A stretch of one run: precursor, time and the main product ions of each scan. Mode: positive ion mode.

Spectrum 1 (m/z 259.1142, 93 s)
m/z	83.0867	97.0632	103.0702	137.0947	164.9817	197.1533	203.0009	222.9861	244.9858	259.1135
Int.	32	36	30	33	37	48	35	32	39	999

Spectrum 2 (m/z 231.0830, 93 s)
m/z	85.1032	125.0963	138.9608	147.0453	184.1244	186.7962	193.1314	194.1190	229.2581	231.0808
Int.	70	78	96	74	84	90	155	109	74	999

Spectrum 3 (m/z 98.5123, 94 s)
m/z	87.0062	88.0227	96.0065
Int.	121	999	39

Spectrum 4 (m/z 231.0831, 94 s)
m/z	81.0702	105.0358	134.0117	163.0867	171.1355	187.0972	190.1222	212.1729	222.2251	231.0832
Int.	84	73	71	64	80	60	82	64	84	999

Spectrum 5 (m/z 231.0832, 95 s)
m/z	85.1003	95.0782	149.0393	169.9304	179.0217	182.9560	195.1293	202.9614	223.0452	231.0800
Int.	98	81	81	91	103	103	91	81	96	999

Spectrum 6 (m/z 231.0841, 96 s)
m/z	83.0837	114.9455	137.0158	171.1362	177.1667	185.0246	201.9403	206.8965	213.9216	231.0839
Int.	76	76	88	129	79	105	81	69	107	999

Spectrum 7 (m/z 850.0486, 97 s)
m/z	245.9397	246.9226	299.9279	563.9587	583.9799	655.9722	675.9794	693.9884	808.0023	809.0059
Int.	217	109	77	92	68	119	198	80	999	212

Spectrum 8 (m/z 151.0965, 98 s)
m/z	78.9976	89.0581	107.0682	133.0872	134.0595	139.0368	140.0403	149.0087	151.0941
Int.	179	999	493	149	179	174	145	81	982

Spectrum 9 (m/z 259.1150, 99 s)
m/z	97.9913	119.0631	141.0667	146.8795	184.9868	188.9822	203.0033	223.0493	247.0789	259.1165
Int.	42	48	49	45	72	44	43	135	43	999

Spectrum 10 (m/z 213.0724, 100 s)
m/z	84.9607	95.0853	125.0917	133.0838	143.9981	162.0051	172.9676	190.0245	195.1216	213.0707
Int.	315	108	108	367	190	361	127	132	662	999

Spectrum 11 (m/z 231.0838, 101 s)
m/z	122.0409	126.0560	174.9816	184.1202	184.1646	188.9735	205.1337	206.1354	215.9477	231.0842
Int.	107	90	83	100	83	83	83	73	105	999

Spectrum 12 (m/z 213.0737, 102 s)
m/z	84.9627	88.9665	89.0588	95.0477	102.9688	133.0896	162.0028	189.1022	195.1220	213.0733
Int.	136	106	131	96	194	252	96	93	999	663

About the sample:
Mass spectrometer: maXis
Sample: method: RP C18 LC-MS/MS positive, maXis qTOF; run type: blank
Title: AMG 500 antibiotics 09222016
